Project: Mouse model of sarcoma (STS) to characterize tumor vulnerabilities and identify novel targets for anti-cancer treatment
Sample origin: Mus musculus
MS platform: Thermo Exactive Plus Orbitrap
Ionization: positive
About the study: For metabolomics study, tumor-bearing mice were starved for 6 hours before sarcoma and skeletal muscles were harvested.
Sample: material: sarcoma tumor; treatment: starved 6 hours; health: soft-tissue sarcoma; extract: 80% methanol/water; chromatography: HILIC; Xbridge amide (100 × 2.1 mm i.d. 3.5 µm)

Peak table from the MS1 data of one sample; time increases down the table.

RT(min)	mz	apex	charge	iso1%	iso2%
9.30	318.948	6.9e4	-	-	-
9.30	602.866	6.8e4	-	-	-
9.30	498.900	6.7e4	-	-	-
9.30	283.020	5.6e4	-	-	-
9.30	252.891	5.5e4	-	-	-
9.30	192.015	4.9e4	-	-	-
9.30	536.837	4.7e4	-	-	-
9.30	618.840	3.9e4	-	-	-
9.32	578.905	3.9e5	-	-	-
9.32	636.947	3.2e5	-	-	-
9.32	270.957	2.8e5	-	-	-
9.32	570.918	2.6e5	-	-	-
9.32	430.930	2.4e5	-	-	-
9.32	660.908	2.1e5	-	-	-
9.32	742.911	1.4e5	-	-	-
9.32	406.969	1.2e5	-	-	-
9.32	454.891	1.1e5	-	-	-
9.32	525.923	1.1e5	-	-	-
9.32	594.935	1.1e5	-	-	-
9.32	352.960	9.2e4	-	-	-
9.32	824.913	8.7e4	-	-	-
9.32	434.963	7.6e4	-	-	-
9.32	566.924	7.1e4	-	-	-
9.32	536.894	6.9e4	-	-	-
9.32	488.972	6.8e4	-	-	-
9.32	758.884	6.1e4	-	-	-
9.32	392.916	5.8e4	-	-	-
9.32	537.903	5.7e4	-	-	-
9.32	684.869	5.4e4	-	-	-
9.32	294.918	5.1e4	-	-	-
9.32	627.893	5.0e4	-	-	-
9.32	553.877	4.4e4	-	-	-
9.32	71.242	4.4e4	-	-	-
9.32	549.884	4.2e4	-	-	-
9.32	124.938	3.9e4	-	-	-
9.34	784.979	3.8e5	-	-	-
9.34	329.007	3.8e5	1	14	21
9.34	726.937	3.7e5	1	13	-
9.34	392.990	3.4e5	-	-	-
9.34	246.933	3.4e5	-	-	-
9.34	761.017	3.3e5	-	-	-
9.34	438.917	2.8e5	-	-	-
9.34	578.962	2.8e5	1	45	20
9.34	472.998	2.6e5	-	-	-
9.34	172.980	2.5e5	-	-	-
9.34	694.988	2.5e5	-	-	-
9.34	628.959	2.5e5	-	-	-
9.34	390.994	2.4e5	-	-	-
9.34	418.989	2.3e5	-	-	-
9.34	356.914	2.1e5	-	-	-
9.34	376.942	2.1e5	-	-	-
9.34	526.989	2.1e5	-	-	-
9.34	556.996	2.0e5	-	-	-
9.34	718.950	2.0e5	-	-	-
9.34	808.940	2.0e5	-	-	-
9.34	512.933	2.0e5	-	-	-
9.34	520.920	2.0e5	-	-	-
9.34	474.993	1.9e5	-	-	-
9.34	336.986	1.9e5	-	-	-
9.34	426.988	1.8e5	-	-	-
9.34	500.993	1.8e5	-	-	-
9.34	586.892	1.8e5	-	-	-
9.34	516.988	1.7e5	-	-	-
9.34	458.946	1.7e5	-	-	-
9.34	652.921	1.6e5	-	-	-
9.34	411.011	1.6e5	-	-	-
9.34	866.982	1.5e5	-	-	-
9.34	602.923	1.5e5	-	-	-
9.34	843.020	1.5e5	-	-	-
9.34	550.951	1.4e5	-	-	-
9.34	529.916	1.4e5	-	-	-
9.34	800.953	1.4e5	-	-	-
9.34	509.949	1.4e5	-	-	-
9.34	517.936	1.4e5	-	-	-
9.34	638.999	1.4e5	-	-	-
9.34	278.945	1.3e5	-	-	-
9.34	540.949	1.3e5	-	-	-
9.34	505.955	1.3e5	-	-	-
9.34	521.929	1.3e5	-	-	-
9.34	534.976	1.3e5	-	-	-
9.34	476.934	1.3e5	-	-	-
9.34	710.962	1.3e5	-	-	-
9.34	558.938	1.2e5	-	-	-
9.34	485.988	1.2e5	-	-	-
9.34	408.964	1.2e5	-	-	-
9.34	750.897	1.1e5	-	-	-
9.34	734.924	1.1e5	-	-	-
9.34	508.991	1.1e5	-	-	-
9.34	447.913	1.1e5	-	-	-
9.34	622.951	1.0e5	-	-	-
9.34	360.948	1.0e5	-	-	-
9.34	776.991	1.0e5	-	-	-
9.34	591.952	1.0e5	-	-	-
9.34	533.910	1.0e5	-	-	-
9.34	603.932	9.9e4	-	-	-
9.34	599.939	9.8e4	-	-	-
9.34	474.919	9.5e4	-	-	-
9.34	832.900	9.4e4	-	-	-
9.34	146.019	9.4e4	-	-	-
9.34	352.969	9.1e4	-	-	-
9.34	328.937	9.1e4	-	-	-
9.34	310.987	8.5e4	-	-	-
9.34	575.977	8.5e4	-	-	-
9.34	518.966	8.1e4	-	-	-
9.34	442.950	7.7e4	-	-	-
9.34	384.977	7.4e4	-	-	-
9.34	493.014	7.4e4	-	-	-
9.34	545.891	7.0e4	-	-	-
9.34	572.969	6.8e4	-	-	-
9.34	524.953	6.8e4	-	-	-
9.34	721.002	6.7e4	-	-	-
9.34	541.898	6.6e4	-	-	-
9.34	618.897	6.5e4	-	-	-
9.34	656.914	6.4e4	-	-	-
9.34	685.934	6.3e4	-	-	-
9.34	640.940	6.1e4	-	-	-
9.34	462.878	6.0e4	-	-	-
9.34	135.003	5.9e4	-	-	-
9.34	623.901	5.7e4	-	-	-
9.34	590.994	5.5e4	-	-	-
9.34	615.913	5.4e4	-	-	-
9.34	169.986	5.4e4	-	-	-
9.34	606.957	5.1e4	-	-	-
9.34	188.954	4.9e4	-	-	-
9.34	611.918	4.9e4	-	-	-
9.34	123.003	4.8e4	-	-	-
9.34	157.084	4.5e4	-	-	-
9.34	450.949	4.3e4	-	-	-
9.34	542.927	4.2e4	-	-	-
9.36	468.947	1.6e5	-	-	-
9.36	212.972	1.4e5	-	-	-
9.36	567.991	8.5e4	-	-	-
9.36	587.958	8.4e4	-	-	-
9.36	439.926	7.6e4	-	-	-
9.36	582.996	6.9e4	-	-	-
9.36	608.993	6.9e4	-	-	-
9.36	890.942	6.9e4	-	-	-
9.36	632.954	6.8e4	-	-	-
9.36	660.965	6.8e4	-	-	-
9.36	466.980	5.7e4	-	-	-
9.36	684.926	5.4e4	-	-	-
9.36	681.941	4.4e4	-	-	-
9.36	236.934	3.5e4	-	-	-
9.38	90.977	1.9e5	-	-	-
9.38	186.989	1.4e5	-	-	-
9.38	165.001	8.1e4	-	-	-
9.38	460.925	6.8e4	-	-	-
9.38	128.937	5.1e4	-	-	-
9.38	318.937	2.8e4	-	-	-
9.40	427.946	7.4e4	-	-	-
9.40	104.999	6.3e4	-	-	-
9.40	128.962	4.6e4	-	-	-
9.40	186.980	3.8e4	-	-	-
9.40	187.024	2.5e4	-	-	-
9.42	104.989	3.1e5	-	-	-
9.42	128.948	3.0e5	-	-	-
9.42	128.958	2.5e5	-	-	-
9.42	422.886	2.3e5	-	-	-
9.42	200.041	1.9e5	-	-	-
9.42	302.975	1.8e5	-	-	-
9.42	286.997	1.8e5	-	-	-
9.42	668.895	1.3e5	-	-	-
9.42	128.960	1.1e5	-	-	-
9.42	249.002	1.0e5	-	-	-
9.42	380.875	9.8e4	-	-	-
9.42	368.946	8.0e4	-	-	-
9.42	252.929	6.9e4	-	-	-
9.42	136.048	6.5e4	-	-	-
9.42	492.909	6.5e4	-	-	-
9.42	400.903	6.4e4	-	-	-
9.42	270.978	6.2e4	-	-	-
9.42	310.958	4.9e4	-	-	-
9.42	296.919	4.8e4	-	-	-
9.42	451.907	4.6e4	-	-	-
9.42	544.882	4.5e4	-	-	-
9.42	102.066	3.1e4	-	-	-
9.44	180.979	3.1e5	-	-	-
9.44	178.059	2.3e5	-	-	-
9.44	204.994	2.1e5	1	11	16
9.44	226.905	1.7e5	-	-	-
9.44	318.900	8.4e4	-	-	-
9.44	248.005	8.0e4	-	-	-
9.44	176.041	7.2e4	-	-	-
9.44	288.993	7.1e4	-	-	-
9.44	208.939	6.8e4	-	-	-
9.44	266.898	6.5e4	-	-	-
9.44	305.002	5.0e4	-	-	-
9.44	393.018	3.4e4	-	-	-
9.44	212.962	3.2e4	-	-	-
9.44	185.991	3.1e4	-	-	-
9.44	326.983	2.6e4	-	-	-
9.44	222.023	2.4e4	-	-	-
9.46	220.971	2.3e5	-	-	-
9.46	244.933	4.8e4	-	-	-
9.46	172.035	3.7e4	-	-	-
9.46	304.970	3.1e4	-	-	-
9.46	326.935	2.9e4	-	-	-
9.46	552.811	2.3e4	-	-	-
9.48	446.847	1.1e5	-	-	-
9.48	246.181	7.8e4	-	-	-
9.48	270.965	6.8e4	-	-	-
9.48	283.020	6.3e4	-	-	-
9.48	154.059	6.3e4	-	-	-
9.48	228.955	5.7e4	-	-	-
9.48	371.037	5.7e4	-	-	-
9.48	206.056	4.9e4	-	-	-
9.48	255.098	4.4e4	-	-	-
9.48	206.028	4.1e4	-	-	-
9.48	454.834	3.9e4	-	-	-
9.48	402.883	3.4e4	-	-	-
9.48	486.840	3.0e4	-	-	-
9.48	222.005	2.9e4	-	-	-
9.48	334.875	2.8e4	-	-	-
9.48	370.996	2.8e4	-	-	-
9.48	115.070	1.9e4	-	-	-
9.48	228.037	1.8e4	-	-	-
9.50	170.033	3.3e5	-	-	-
9.50	302.208	2.1e5	1	14	-
9.50	160.133	9.9e4	-	-	-
9.50	299.208	9.9e4	-	-	-
9.50	127.098	8.8e4	-	-	-
9.50	356.856	8.6e4	-	-	-
9.50	194.033	7.7e4	-	-	-
9.50	286.944	6.7e4	-	-	-
9.50	188.962	6.5e4	-	-	-
9.50	152.022	5.6e4	-	-	-
9.50	396.849	5.2e4	-	-	-
9.50	217.105	4.7e4	-	-	-
9.50	173.079	3.8e4	-	-	-
9.50	462.821	3.6e4	-	-	-
9.50	286.034	3.6e4	-	-	-
9.50	306.859	3.4e4	-	-	-
9.50	96.928	2.9e4	-	-	-
9.50	246.982	2.9e4	-	-	-
9.50	282.871	2.6e4	-	-	-
9.50	204.135	2.2e4	-	-	-
9.50	156.150	1.9e4	-	-	-
9.52	130.098	3.8e5	1	6	-
9.52	72.081	2.0e5	-	-	-
9.52	198.989	1.3e5	-	-	-
9.52	204.940	1.1e5	-	-	-
9.52	183.012	9.4e4	-	-	-
9.52	129.052	5.1e4	-	-	-
9.52	202.922	4.6e4	-	-	-
9.52	89.107	4.2e4	-	-	-
9.52	145.109	3.0e4	-	-	-
9.52	164.017	2.6e4	-	-	-
9.52	450.019	2.5e4	-	-	-
9.52	268.894	2.4e4	-	-	-
9.52	372.830	2.2e4	-	-	-
9.52	196.878	2.2e4	-	-	-
9.52	148.004	2.2e4	-	-	-
9.52	120.972	2.1e4	-	-	-
9.52	83.038	1.9e4	-	-	-
9.54	138.968	8.8e4	-	-	-
9.54	162.929	5.1e4	-	-	-
9.54	347.229	4.2e4	-	-	-
9.54	186.944	3.9e4	-	-	-
9.54	122.071	2.9e4	-	-	-
9.54	111.092	2.8e4	-	-	-
9.54	156.979	2.5e4	-	-	-
9.54	112.081	2.5e4	-	-	-
9.54	200.894	2.5e4	-	-	-
9.54	478.794	1.8e4	-	-	-
9.57	141.001	4.3e4	-	-	-
9.59	265.112	8.7e4	-	-	-
9.59	162.113	8.1e4	1	9	-
9.59	134.069	6.4e4	-	-	-
9.59	70.065	5.2e4	-	-	-
9.59	218.896	2.1e4	-	-	-
9.59	220.914	2.1e4	-	-	-
9.59	128.082	2.0e4	-	-	-
9.61	118.082	1.9e4	-	-	-
9.63	113.084	1.2e5	-	-	-
9.63	284.197	4.5e4	-	-	-
9.63	194.139	4.0e4	-	-	-
9.63	558.428	1.9e4	-	-	-
9.66	83.060	4.7e5	1	5	-
9.66	225.016	2.0e4	-	-	-
9.68	96.058	3.8e4	-	-	-
9.68	95.063	3.3e4	-	-	-
9.68	176.876	3.2e4	-	-	-
9.71	96.064	2.8e5	-	-	-
9.71	98.984	1.2e5	-	-	-
9.71	112.083	8.1e4	-	-	-
9.71	112.090	6.5e4	-	-	-
9.73	222.170	2.1e5	1	12	-
9.73	227.114	3.2e4	-	-	-
9.75	349.055	9.8e4	-	-	-
9.75	428.037	7.3e4	1	11	-
9.75	137.046	7.3e4	-	-	-
9.75	247.166	4.5e4	-	-	-
9.75	243.027	2.7e4	-	-	-
9.75	142.027	2.4e4	-	-	-
9.75	627.201	2.4e4	-	-	-
9.83	348.071	4.3e4	-	-	-
9.86	133.097	4.1e4	-	-	-
9.86	266.160	2.3e4	-	-	-
9.86	132.082	2.0e4	-	-	-
9.86	90.526	2.0e4	-	-	-
9.88	127.039	2.9e4	-	-	-
9.88	118.082	2.2e4	-	-	-
9.88	132.072	2.1e4	-	-	-
9.88	132.073	2.0e4	-	-	-
9.88	154.942	2.0e4	-	-	-
9.91	179.991	2.6e4	-	-	-
9.91	101.025	2.2e4	-	-	-
9.91	136.076	2.0e4	-	-	-
10.01	130.050	4.4e4	-	-	-
10.04	146.060	2.8e5	-	-	-
10.04	110.072	2.6e5	1	6	-
10.06	102.022	2.6e4	-	-	-
10.11	170.093	2.4e5	-	-	-
10.19	137.030	2.5e4	-	-	-
10.22	339.109	1.0e5	1	13	-
10.22	118.035	5.4e4	-	-	-
10.22	179.040	4.5e4	-	-	-
10.24	323.135	1.4e5	1	11	-
10.24	134.997	1.2e5	-	-	-
10.24	151.080	4.1e4	-	-	-
10.24	118.082	2.3e4	-	-	-
10.27	221.150	2.9e4	-	-	-
10.27	142.031	2.0e4	-	-	-
10.30	161.046	3.6e4	-	-	-
10.30	120.020	2.4e4	-	-	-
10.30	195.018	2.0e4	-	-	-
10.32	214.647	6.2e4	2	18	-
10.32	121.017	2.9e4	-	-	-
10.37	284.137	7.3e4	-	-	-
10.37	152.071	1.9e4	-	-	-
10.40	246.170	4.9e4	-	-	-
10.40	117.102	3.4e4	-	-	-
10.40	179.119	2.7e4	-	-	-
10.42	123.594	4.3e5	-	-	-
10.42	124.096	5.3e4	-	-	-
10.42	203.160	1.9e4	-	-	-
10.45	268.164	1.2e5	1	13	-
10.45	247.179	9.3e4	-	-	-
10.45	82.998	7.6e4	-	-	-
10.45	170.123	4.9e4	-	-	-
10.45	290.208	2.2e4	-	-	-
10.47	229.155	2.1e5	1	13	-
10.47	101.008	1.9e5	1	15	15
10.47	82.014	1.2e5	-	-	-
10.47	228.171	9.8e4	-	-	-
10.47	184.046	6.8e4	-	-	-
10.47	147.613	4.0e4	-	-	-
10.47	204.148	3.8e4	-	-	-
10.47	152.071	3.3e4	-	-	-
10.47	183.150	2.3e4	-	-	-
10.47	89.311	2.0e4	-	-	-
10.49	415.135	1.5e5	1	22	-
10.49	218.150	1.2e5	1	10	-
10.49	340.223	6.5e4	-	-	-
10.49	161.030	4.6e4	-	-	-
10.49	136.931	2.2e4	-	-	-
10.49	158.997	2.0e4	-	-	-
10.49	189.058	2.0e4	-	-	-
10.49	83.015	1.9e4	-	-	-
10.57	144.102	3.4e5	1	6	-
10.57	255.145	3.3e5	1	10	-
10.57	232.166	9.7e4	-	-	-
10.57	248.161	6.1e4	-	-	-
10.57	260.197	5.3e4	-	-	-
10.57	168.152	4.7e4	-	-	-
10.57	151.126	1.9e4	-	-	-
10.59	133.097	3.1e5	1	5	-
10.59	205.155	2.9e5	1	11	-
10.59	260.172	1.1e5	-	-	-
10.59	115.087	7.2e4	-	-	-
10.59	183.111	4.4e4	-	-	-
10.59	231.070	3.6e4	-	-	-
10.59	98.097	3.6e4	-	-	-
10.59	204.134	2.8e4	-	-	-
10.59	213.121	2.5e4	-	-	-
10.59	200.140	2.2e4	-	-	-
10.59	279.187	2.2e4	-	-	-
10.59	250.094	2.1e4	-	-	-
10.59	213.639	2.0e4	-	-	-
10.59	288.228	2.0e4	-	-	-
10.59	160.108	1.9e4	-	-	-
10.59	203.141	1.9e4	-	-	-
10.61	399.145	3.9e5	1	15	5
10.61	131.090	3.9e5	1	6	-
10.61	193.132	2.8e5	2	18	-
10.61	185.129	2.7e5	2	19	-
10.61	191.077	2.5e5	1	7	-
10.61	129.102	2.5e5	1	7	-
10.61	369.250	2.5e5	1	20	-
10.61	185.069	2.1e5	-	-	-
10.61	190.157	1.2e5	-	-	-
10.61	229.104	9.6e4	-	-	-
10.61	148.110	7.6e4	-	-	-
10.61	207.051	7.4e4	-	-	-
10.61	174.124	7.3e4	-	-	-
10.61	210.109	6.5e4	-	-	-
10.61	246.157	5.5e4	-	-	-
10.61	226.087	5.1e4	-	-	-
10.61	203.071	4.2e4	-	-	-
10.61	159.611	3.7e4	-	-	-
